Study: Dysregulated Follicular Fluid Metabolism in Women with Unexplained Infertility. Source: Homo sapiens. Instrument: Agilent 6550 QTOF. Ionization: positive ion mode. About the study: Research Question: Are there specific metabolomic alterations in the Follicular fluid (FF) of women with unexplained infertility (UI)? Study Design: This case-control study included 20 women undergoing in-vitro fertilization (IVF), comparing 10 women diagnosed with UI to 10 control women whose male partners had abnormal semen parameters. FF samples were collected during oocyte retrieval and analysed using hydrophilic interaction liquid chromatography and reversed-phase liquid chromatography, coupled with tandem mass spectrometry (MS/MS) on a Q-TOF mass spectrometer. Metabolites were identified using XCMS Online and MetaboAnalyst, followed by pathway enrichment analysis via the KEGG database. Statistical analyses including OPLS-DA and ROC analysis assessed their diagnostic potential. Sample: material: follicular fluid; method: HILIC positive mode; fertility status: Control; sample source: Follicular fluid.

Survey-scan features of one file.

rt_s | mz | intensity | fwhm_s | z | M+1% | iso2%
553 | 590.3259 | 2.0e3 | 26 | - | - | -
553 | 532.4009 | 1.9e3 | 44 | - | - | -
556 | 223.9745 | 5.0e3 | 109 | - | - | -
556 | 355.2808 | 2.6e3 | 91 | - | - | -
560 | 265.0010 | 5.3e3 | 106 | - | - | -
560 | 333.1779 | 2.7e3 | 136 | - | - | -
560 | 264.0865 | 2.5e3 | 29 | - | - | -
560 | 566.2991 | 2.3e3 | 63 | - | - | -
560 | 269.1574 | 2.1e3 | 117 | - | - | -
563 | 391.2805 | 5.3e3 | 210 | - | - | -
563 | 232.0741 | 2.3e3 | 132 | - | - | -
563 | 486.2869 | 2.0e3 | 94 | - | - | -
567 | 675.1705 | 6.2e3 | 50 | - | - | -
567 | 431.1528 | 4.9e3 | 551 | - | - | -
567 | 463.1007 | 3.9e3 | 137 | - | - | -
567 | 263.0184 | 3.2e3 | 22 | - | - | -
567 | 219.1024 | 2.8e3 | 58 | - | - | -
567 | 410.2388 | 2.6e3 | 48 | - | - | -
567 | 516.4177 | 2.5e3 | 88 | - | - | -
571 | 543.3471 | 7.8e3 | 25 | 1 | 33 | -
571 | 469.1307 | 7.7e3 | 147 | - | - | -
571 | 393.1170 | 5.2e3 | 32 | - | - | -
571 | 568.3596 | 3.8e3 | 25 | - | - | -
571 | 596.3942 | 3.3e3 | 22 | - | - | -
571 | 337.0553 | 3.2e3 | 14 | - | - | -
571 | 674.1741 | 2.8e3 | 18 | - | - | -
571 | 238.9825 | 2.7e3 | 36 | - | - | -
571 | 229.0981 | 2.6e3 | 486 | - | - | -
571 | 142.9462 | 2.5e3 | 73 | - | - | -
571 | 370.2038 | 2.5e3 | 88 | - | - | -
571 | 600.3526 | 2.4e3 | 32 | - | - | -
571 | 514.3193 | 2.4e3 | 14 | - | - | -
571 | 233.1176 | 2.4e3 | 70 | - | - | -
571 | 169.0952 | 2.2e3 | 169 | - | - | -
571 | 364.1514 | 2.2e3 | 69 | - | - | -
571 | 300.1992 | 2.0e3 | 43 | - | - | -
574 | 630.0649 | 8.2e3 | 259 | - | - | -
574 | 379.1020 | 4.9e3 | 37 | - | - | -
574 | 305.0662 | 4.7e3 | 25 | - | - | -
574 | 319.0446 | 4.6e3 | 25 | - | - | -
574 | 566.3137 | 2.4e3 | 51 | - | - | -
574 | 139.0233 | 2.4e3 | 43 | - | - | -
574 | 388.2486 | 2.3e3 | 296 | - | - | -
574 | 184.0624 | 2.1e3 | 17 | - | - | -
578 | 608.0834 | 4.5e3 | 570 | - | - | -
578 | 313.2708 | 3.2e3 | 47 | - | - | -
578 | 381.0794 | 2.8e3 | 95 | - | - | -
578 | 243.1428 | 2.7e3 | 541 | - | - | -
578 | 129.0354 | 2.3e3 | 58 | - | - | -
578 | 328.1662 | 2.1e3 | 47 | - | - | -
582 | 152.0555 | 8.0e3 | 518 | - | - | -
582 | 364.0623 | 4.6e3 | 540 | - | - | -
582 | 419.3113 | 3.4e3 | 192 | - | - | -
582 | 396.2220 | 3.1e3 | 25 | - | - | -
582 | 179.0545 | 2.8e3 | 129 | - | - | -
582 | 488.2131 | 2.2e3 | 98 | - | - | -
582 | 144.0635 | 2.0e3 | 40 | - | - | -
585 | 198.1221 | 5.0e3 | 589 | - | - | -
585 | 348.0675 | 4.8e3 | 347 | - | - | -
585 | 347.1387 | 4.6e3 | 154 | - | - | -
585 | 281.0293 | 4.5e3 | 143 | - | - | -
585 | 474.2352 | 2.4e3 | 29 | - | - | -
593 | 386.0437 | 3.4e3 | 290 | - | - | -
593 | 248.1086 | 2.3e3 | 178 | - | - | -
596 | 362.1709 | 9.4e3 | 173 | - | - | -
596 | 402.2087 | 6.3e3 | 14 | - | - | -
596 | 466.2317 | 2.5e3 | 18 | - | - | -
596 | 316.2011 | 2.4e3 | 67 | - | - | -
599 | 339.1941 | 3.7e3 | 99 | - | - | -
599 | 433.2374 | 2.8e3 | 33 | - | - | -
599 | 339.0321 | 2.6e3 | 272 | - | - | -
604 | 381.1847 | 5.2e3 | 170 | - | - | -
604 | 130.0625 | 3.1e3 | 44 | - | - | -
604 | 132.1007 | 2.4e3 | 377 | - | - | -
604 | 292.0837 | 2.1e3 | 69 | - | - | -
607 | 344.1640 | 5.2e3 | 165 | - | - | -
607 | 245.0921 | 3.9e3 | 78 | - | - | -
607 | 264.1007 | 3.9e3 | 128 | - | - | -
607 | 410.2394 | 2.4e3 | 100 | - | - | -
610 | 465.1917 | 2.1e3 | 84 | - | - | -
610 | 302.1840 | 1.9e3 | 33 | - | - | -
610 | 564.3523 | 1.9e3 | 149 | - | - | -
610 | 405.1751 | 1.9e3 | 62 | - | - | -
615 | 440.2190 | 3.9e3 | 96 | - | - | -
615 | 363.1732 | 2.8e3 | 169 | - | - | -
615 | 195.1209 | 2.6e3 | 538 | - | - | -
615 | 380.2520 | 2.1e3 | 54 | - | - | -
618 | 346.1752 | 3.6e3 | 184 | - | - | -
618 | 318.0995 | 2.4e3 | 441 | - | - | -
618 | 637.3466 | 1.7e3 | 18 | - | - | -
618 | 512.2836 | 1.7e3 | 18 | - | - | -
622 | 347.1217 | 3.8e3 | 52 | - | - | -
626 | 253.1606 | 3.6e3 | 406 | - | - | -
626 | 549.2884 | 2.7e3 | 91 | - | - | -
626 | 387.1677 | 2.0e3 | 59 | - | - | -
629 | 123.0539 | 3.9e3 | 578 | - | - | -
629 | 313.1416 | 3.5e3 | 556 | - | - | -
629 | 468.9568 | 3.3e3 | 196 | - | - | -
629 | 378.2024 | 2.1e3 | 48 | - | - | -
637 | 158.1176 | 3.2e3 | 552 | - | - | -
637 | 389.1468 | 1.9e3 | 96 | - | - | -
640 | 566.2992 | 2.5e3 | 175 | - | - | -
640 | 448.2202 | 2.1e3 | 220 | - | - | -
640 | 383.1957 | 2.1e3 | 111 | - | - | -
640 | 341.2208 | 1.8e3 | 33 | - | - | -
640 | 590.3265 | 1.8e3 | 59 | - | - | -
644 | 114.0543 | 3.5e3 | 542 | - | - | -
644 | 363.1729 | 2.6e3 | 109 | - | - | -
648 | 194.9718 | 2.2e3 | 252 | - | - | -
648 | 389.1828 | 1.9e3 | 77 | - | - | -
651 | 334.1082 | 4.1e3 | 593 | - | - | -
651 | 257.1579 | 2.3e3 | 264 | - | - | -
651 | 533.3058 | 1.6e3 | 26 | - | - | -
655 | 549.2978 | 2.5e3 | 44 | - | - | -
655 | 549.2662 | 2.2e3 | 44 | - | - | -
659 | 318.1450 | 4.7e3 | 619 | - | - | -
659 | 331.0909 | 2.8e3 | 499 | - | - | -
659 | 503.1867 | 1.9e3 | 120 | - | - | -
662 | 347.1328 | 4.3e3 | 22 | - | - | -
662 | 267.1127 | 3.7e3 | 51 | - | - | -
662 | 509.3059 | 3.0e3 | 89 | - | - | -
662 | 377.1842 | 2.3e3 | 416 | - | - | -
662 | 169.0954 | 2.1e3 | 69 | - | - | -
662 | 536.2839 | 2.0e3 | 74 | - | - | -
670 | 244.1249 | 3.0e3 | 37 | - | - | -
670 | 405.1773 | 2.2e3 | 29 | - | - | -
670 | 681.3579 | 1.8e3 | 40 | - | - | -
673 | 114.0901 | 4.1e3 | 53 | - | - | -
673 | 282.0968 | 3.2e3 | 290 | - | - | -
673 | 449.2465 | 2.4e3 | 142 | - | - | -
673 | 269.1141 | 2.0e3 | 135 | - | - | -
677 | 113.0696 | 3.2e3 | 620 | - | - | -
677 | 424.2532 | 2.8e3 | 22 | - | - | -
677 | 418.0760 | 2.3e3 | 188 | - | - | -
681 | 267.1332 | 3.5e3 | 51 | - | - | -
681 | 316.1973 | 1.8e3 | 52 | - | - | -
684 | 256.1204 | 5.1e3 | 607 | - | - | -
684 | 308.0887 | 4.5e3 | 119 | - | - | -
684 | 356.1687 | 4.3e3 | 604 | - | - | -
684 | 325.1421 | 3.8e3 | 600 | - | - | -
684 | 332.1255 | 1.9e3 | 22 | - | - | -
688 | 370.9830 | 2.7e3 | 196 | - | - | -
688 | 319.1651 | 2.0e3 | 85 | - | - | -
688 | 486.2858 | 2.0e3 | 37 | - | - | -
692 | 455.2645 | 2.3e3 | 84 | - | - | -
692 | 184.0626 | 2.2e3 | 62 | - | - | -
692 | 479.2425 | 1.9e3 | 36 | - | - | -
692 | 561.2989 | 1.6e3 | 41 | - | - | -
695 | 144.0636 | 2.2e3 | 138 | - | - | -
699 | 112.0491 | 8.5e3 | 503 | - | - | -
699 | 264.0993 | 3.1e3 | 99 | - | - | -
699 | 378.2116 | 1.9e3 | 30 | - | - | -
699 | 389.1824 | 1.8e3 | 141 | - | - | -
699 | 121.0740 | 1.5e3 | 33 | - | - | -
703 | 146.0881 | 3.5e3 | 258 | - | - | -
703 | 179.0699 | 2.3e3 | 48 | - | - | -
706 | 348.9999 | 4.3e3 | 444 | - | - | -
706 | 282.1515 | 2.6e3 | 535 | - | - | -
706 | 290.0708 | 2.5e3 | 364 | - | - | -
710 | 339.1625 | 3.4e3 | 100 | - | - | -
710 | 213.1685 | 1.9e3 | 83 | - | - | -
710 | 554.2973 | 1.8e3 | 22 | - | - | -
714 | 192.1212 | 4.9e3 | 555 | - | - | -
714 | 325.1861 | 2.4e3 | 43 | - | - | -
714 | 276.1394 | 2.3e3 | 40 | - | - | -
717 | 339.1942 | 3.8e3 | 100 | - | - | -
717 | 491.2934 | 1.8e3 | 43 | - | - | -
717 | 415.1613 | 1.8e3 | 43 | - | - | -
717 | 252.1004 | 1.7e3 | 57 | - | - | -
721 | 315.0254 | 2.2e3 | 160 | - | - | -
721 | 495.1458 | 1.8e3 | 25 | - | - | -
725 | 410.2398 | 2.5e3 | 36 | - | - | -
725 | 111.0789 | 2.2e3 | 35 | - | - | -
725 | 477.2816 | 1.6e3 | 22 | - | - | -
725 | 345.1642 | 1.6e3 | 32 | - | - | -
728 | 146.0800 | 2.7e3 | 24 | - | - | -
728 | 370.2042 | 2.5e3 | 69 | - | - | -
728 | 381.0790 | 1.8e3 | 61 | - | - | -
728 | 637.3454 | 1.6e3 | 59 | - | - | -
731 | 132.9710 | 1.6e3 | 36 | - | - | -
735 | 130.0855 | 2.3e3 | 102 | - | - | -
735 | 376.2245 | 1.8e3 | 75 | - | - | -
738 | 114.0901 | 4.1e3 | 127 | - | - | -
738 | 244.1191 | 1.9e3 | 21 | - | - | -
738 | 362.2107 | 1.7e3 | 76 | - | - | -
742 | 220.1523 | 3.5e3 | 567 | - | - | -
742 | 219.1031 | 2.7e3 | 134 | - | - | -
742 | 184.0675 | 2.5e3 | 18 | - | - | -
742 | 319.1639 | 1.9e3 | 25 | - | - | -
742 | 271.1026 | 1.9e3 | 29 | - | - | -
746 | 396.1799 | 2.2e3 | 143 | - | - | -
749 | 215.0019 | 1.9e3 | 36 | - | - | -
753 | 410.2122 | 5.7e3 | 553 | - | - | -
753 | 328.1688 | 2.5e3 | 205 | - | - | -
756 | 566.3261 | 2.1e3 | 175 | - | - | -
756 | 491.2855 | 1.9e3 | 41 | - | - | -
756 | 206.1368 | 1.9e3 | 93 | - | - | -
756 | 389.1467 | 1.6e3 | 21 | - | - | -
759 | 147.0748 | 9.4e3 | 20 | - | - | -
759 | 243.0964 | 8.3e3 | 17 | - | - | -
759 | 282.1017 | 8.2e3 | 20 | - | - | -
759 | 197.0902 | 4.0e3 | 17 | - | - | -
759 | 242.1143 | 3.4e3 | 17 | - | - | -
759 | 424.1263 | 3.1e3 | 14 | - | - | -
759 | 267.1110 | 2.9e3 | 31 | - | - | -
759 | 580.3375 | 2.2e3 | 88 | - | - | -
759 | 512.2837 | 2.0e3 | 168 | - | - | -
763 | 184.0630 | 3.2e3 | 122 | - | - | -
763 | 581.2936 | 2.9e3 | 496 | - | - | -
763 | 341.1368 | 2.8e3 | 489 | - | - | -
763 | 442.2501 | 1.9e3 | 28 | - | - | -
766 | 292.0892 | 2.3e3 | 281 | - | - | -
766 | 566.3123 | 2.1e3 | 56 | - | - | -
766 | 477.2831 | 1.8e3 | 45 | - | - | -
766 | 590.3264 | 1.7e3 | 66 | - | - | -
769 | 468.9571 | 2.5e3 | 221 | - | - | -
769 | 202.1164 | 2.2e3 | 13 | - | - | -
769 | 248.1060 | 2.0e3 | 21 | - | - | -
773 | 141.0352 | 5.0e3 | 328 | - | - | -
773 | 268.1046 | 4.8e3 | 496 | - | - | -
773 | 190.1068 | 2.5e3 | 74 | - | - | -
773 | 175.1163 | 2.4e3 | 227 | - | - | -
773 | 150.0533 | 1.6e3 | 21 | - | - | -
777 | 479.2320 | 1.9e3 | 31 | - | - | -
777 | 296.1697 | 1.7e3 | 38 | - | - | -
780 | 395.1961 | 3.7e3 | 339 | - | - | -
780 | 526.3017 | 2.0e3 | 127 | - | - | -
783 | 146.0869 | 3.7e3 | 70 | - | - | -
783 | 121.0103 | 1.8e3 | 35 | - | - | -
787 | 264.0849 | 2.6e3 | 193 | - | - | -
787 | 432.1881 | 1.8e3 | 44 | - | - | -
790 | 217.0878 | 4.4e3 | 367 | - | - | -
790 | 146.0897 | 3.5e3 | 129 | - | - | -
790 | 144.0831 | 3.2e3 | 552 | - | - | -
790 | 268.1684 | 3.0e3 | 109 | - | - | -
790 | 176.0992 | 2.7e3 | 212 | - | - | -
790 | 126.0542 | 1.7e3 | 24 | - | - | -
794 | 347.1383 | 5.3e3 | 160 | - | - | -
794 | 282.0967 | 3.3e3 | 213 | - | - | -
794 | 148.0460 | 1.8e3 | 63 | - | - | -
794 | 613.1535 | 1.8e3 | 53 | - | - | -
794 | 100.1108 | 1.8e3 | 38 | - | - | -
798 | 369.0728 | 5.2e3 | 17 | - | - | -
798 | 295.1643 | 4.4e3 | 441 | - | - | -
798 | 378.1657 | 2.7e3 | 541 | - | - | -
798 | 200.0720 | 2.5e3 | 298 | - | - | -
798 | 248.1095 | 2.1e3 | 56 | - | - | -
798 | 679.3729 | 1.9e3 | 32 | - | - | -
798 | 252.0333 | 1.8e3 | 17 | - | - | -
798 | 665.3594 | 1.6e3 | 32 | - | - | -
801 | 174.0853 | 8.2e3 | 552 | - | - | -
801 | 624.3333 | 3.1e3 | 563 | - | - | -
801 | 132.0161 | 2.9e3 | 309 | - | - | -
801 | 455.2660 | 2.4e3 | 91 | - | - | -
801 | 488.2129 | 2.3e3 | 332 | - | - | -
801 | 111.0795 | 2.3e3 | 101 | - | - | -
801 | 554.2975 | 2.2e3 | 119 | - | - | -
801 | 144.0637 | 2.1e3 | 18 | - | - | -
801 | 415.1617 | 2.1e3 | 60 | - | - | -
801 | 405.1768 | 2.1e3 | 36 | - | - | -
801 | 378.2115 | 1.9e3 | 32 | - | - | -
801 | 383.1955 | 1.8e3 | 77 | - | - | -
801 | 120.0819 | 1.7e3 | 28 | - | - | -
805 | 566.2999 | 2.6e3 | 38 | - | - | -
805 | 564.3076 | 1.7e3 | 76 | - | - | -
805 | 536.2798 | 1.7e3 | 42 | - | - | -
808 | 406.2425 | 2.3e3 | 29 | - | - | -
808 | 580.3410 | 2.2e3 | 18 | - | - | -
808 | 577.2985 | 1.8e3 | 81 | - | - | -
811 | 260.0943 | 3.3e3 | 301 | - | - | -
811 | 193.0515 | 2.0e3 | 80 | - | - | -
815 | 339.1826 | 3.7e3 | 42 | - | - | -
819 | 154.0482 | 2.4e3 | 197 | - | - | -
819 | 202.1166 | 2.2e3 | 36 | - | - | -
819 | 241.1628 | 1.8e3 | 42 | - | - | -
822 | 436.2462 | 3.2e3 | 24 | - | - | -
822 | 370.2034 | 2.7e3 | 155 | - | - | -
822 | 268.1655 | 2.6e3 | 21 | - | - | -
822 | 269.1571 | 2.2e3 | 346 | - | - | -
822 | 353.2226 | 2.1e3 | 63 | - | - | -
822 | 389.1472 | 1.8e3 | 49 | - | - | -
826 | 273.0881 | 4.8e3 | 533 | - | - | -
826 | 240.0889 | 3.8e3 | 430 | - | - | -
826 | 566.3122 | 2.5e3 | 57 | - | - | -
830 | 146.0798 | 2.8e3 | 87 | - | - | -
830 | 278.1060 | 2.3e3 | 330 | - | - | -
833 | 163.0410 | 7.6e3 | 379 | - | - | -
833 | 267.1252 | 4.2e3 | 324 | - | - | -
833 | 189.1218 | 3.8e3 | 496 | - | - | -
833 | 564.3518 | 1.9e3 | 161 | - | - | -
836 | 408.1970 | 4.3e3 | 420 | - | - | -
836 | 325.1839 | 2.9e3 | 285 | - | - | -
836 | 179.0703 | 2.6e3 | 175 | - | - | -
836 | 408.2336 | 2.2e3 | 32 | - | - | -
840 | 254.1426 | 4.0e3 | 624 | - | - | -
840 | 139.0235 | 3.8e3 | 301 | - | - | -
840 | 396.2270 | 3.3e3 | 32 | - | - | -
840 | 444.2446 | 2.6e3 | 346 | - | - | -
840 | 486.2864 | 1.9e3 | 88 | - | - | -
840 | 526.3021 | 1.9e3 | 50 | - | - | -
843 | 253.1458 | 4.7e3 | 563 | - | - | -
843 | 194.0832 | 2.7e3 | 408 | - | - | -
843 | 491.2763 | 1.8e3 | 25 | - | - | -
847 | 309.0954 | 7.4e3 | 559 | - | - | -
847 | 138.0541 | 3.9e3 | 560 | - | - | -
847 | 238.1096 | 3.3e3 | 405 | - | - | -
847 | 396.1790 | 2.1e3 | 28 | - | - | -
847 | 477.2785 | 1.8e3 | 42 | - | - | -
847 | 161.0907 | 1.7e3 | 14 | - | - | -
851 | 307.1297 | 4.0e3 | 604 | - | - | -
851 | 154.1322 | 3.0e3 | 542 | - | - | -
851 | 493.2465 | 2.4e3 | 423 | - | - | -
851 | 171.0460 | 1.7e3 | 71 | - | - | -
851 | 665.3603 | 1.6e3 | 35 | - | - | -
854 | 226.1095 | 5.3e3 | 608 | - | - | -
854 | 340.1537 | 3.0e3 | 486 | - | - | -
854 | 387.1679 | 2.1e3 | 168 | - | - | -
854 | 245.1555 | 2.1e3 | 120 | - | - | -
857 | 113.0040 | 4.0e3 | 343 | - | - | -
857 | 466.2318 | 2.7e3 | 67 | - | - | -
857 | 202.1164 | 2.5e3 | 84 | - | - | -
857 | 202.1779 | 2.0e3 | 46 | - | - | -
857 | 378.2101 | 1.9e3 | 24 | - | - | -
861 | 147.0460 | 9.1e3 | 360 | - | - | -
861 | 509.3054 | 3.2e3 | 242 | - | - | -
861 | 261.1248 | 2.6e3 | 207 | - | - | -
861 | 238.0622 | 2.5e3 | 460 | - | - | -
864 | 259.1089 | 5.0e3 | 506 | - | - | -
864 | 219.1017 | 3.3e3 | 225 | - | - | -
864 | 278.1039 | 2.5e3 | 46 | - | - | -
864 | 491.2842 | 2.1e3 | 46 | - | - | -
864 | 118.0305 | 1.9e3 | 130 | - | - | -
868 | 319.1302 | 5.0e3 | 604 | - | - | -
868 | 339.1807 | 4.4e3 | 49 | - | - | -
868 | 129.0354 | 4.0e3 | 317 | - | - | -
868 | 147.0761 | 2.2e3 | 25 | - | - | -
868 | 378.2034 | 2.0e3 | 91 | - | - | -
868 | 168.1112 | 1.8e3 | 17 | - | - | -
868 | 507.2593 | 1.7e3 | 21 | - | - | -
872 | 111.0889 | 1.8e3 | 66 | - | - | -
875 | 477.2514 | 3.1e3 | 600 | - | - | -
875 | 110.0589 | 2.5e3 | 28 | - | - | -
878 | 478.2293 | 6.1e3 | 604 | - | - | -
878 | 347.1376 | 5.3e3 | 198 | - | - | -
878 | 102.0538 | 5.0e3 | 38 | - | - | -
878 | 396.2213 | 3.4e3 | 38 | - | - | -
878 | 554.2970 | 2.0e3 | 73 | - | - | -
882 | 104.9989 | 4.4e3 | 312 | - | - | -
882 | 345.1258 | 2.8e3 | 25 | - | - | -
882 | 405.1770 | 2.3e3 | 60 | - | - | -
882 | 376.2254 | 2.0e3 | 144 | - | - | -
882 | 420.2289 | 1.9e3 | 115 | - | - | -
882 | 472.2189 | 1.7e3 | 45 | - | - | -
885 | 539.2824 | 8.2e3 | 604 | - | - | -
885 | 408.1986 | 4.3e3 | 66 | - | - | -
885 | 579.3131 | 2.6e3 | 539 | - | - | -
885 | 229.1627 | 2.2e3 | 88 | - | - | -
885 | 256.1742 | 2.1e3 | 45 | - | - | -
889 | 194.1160 | 3.7e3 | 559 | - | - | -
889 | 128.0697 | 2.2e3 | 164 | - | - | -
889 | 406.2423 | 1.9e3 | 24 | - | - | -
889 | 564.3088 | 1.8e3 | 31 | - | - | -
889 | 241.1632 | 1.8e3 | 66 | - | - | -
892 | 419.1921 | 8.9e3 | 619 | - | - | -
892 | 380.2512 | 2.2e3 | 218 | - | - | -
892 | 215.0016 | 2.1e3 | 221 | - | - | -
892 | 273.1240 | 2.0e3 | 39 | - | - | -
892 | 595.3220 | 1.6e3 | 31 | - | - | -
895 | 422.2097 | 5.4e3 | 619 | - | - | -
895 | 410.2392 | 2.9e3 | 60 | - | - | -
895 | 265.0485 | 2.5e3 | 397 | - | - | -
895 | 370.9832 | 2.0e3 | 179 | - | - | -
895 | 372.1557 | 1.9e3 | 55 | - | - | -
895 | 561.3006 | 1.7e3 | 84 | - | - | -
899 | 138.0264 | 6.8e3 | 368 | - | - | -
899 | 510.2556 | 5.8e3 | 600 | - | - | -
899 | 431.1898 | 4.7e3 | 607 | - | - | -
899 | 334.1396 | 3.8e3 | 604 | - | - | -
899 | 434.2095 | 2.8e3 | 598 | - | - | -
899 | 341.2192 | 2.4e3 | 320 | - | - | -
899 | 470.2449 | 1.8e3 | 42 | - | - | -
899 | 665.3615 | 1.7e3 | 17 | - | - | -
903 | 290.1193 | 4.1e3 | 604 | - | - | -
903 | 438.2052 | 3.8e3 | 586 | - | - | -
903 | 264.1043 | 3.6e3 | 342 | - | - | -
903 | 361.1557 | 2.7e3 | 412 | - | - | -
903 | 132.1008 | 2.4e3 | 84 | - | - | -
903 | 123.0093 | 2.3e3 | 189 | - | - | -
903 | 533.3061 | 1.9e3 | 221 | - | - | -
906 | 357.1660 | 2.9e3 | 570 | - | - | -
906 | 233.1179 | 2.6e3 | 342 | - | - | -
906 | 193.0515 | 2.1e3 | 143 | - | - | -
906 | 218.2100 | 2.0e3 | 113 | - | - | -
910 | 346.1752 | 4.1e3 | 140 | - | - | -
910 | 271.1025 | 1.9e3 | 71 | - | - | -
910 | 269.1144 | 1.8e3 | 52 | - | - | -
913 | 476.2492 | 8.8e3 | 623 | - | - | -
913 | 115.0195 | 5.5e3 | 331 | - | - | -
913 | 103.0199 | 4.5e3 | 357 | - | - | -
913 | 295.1644 | 4.4e3 | 173 | - | - | -
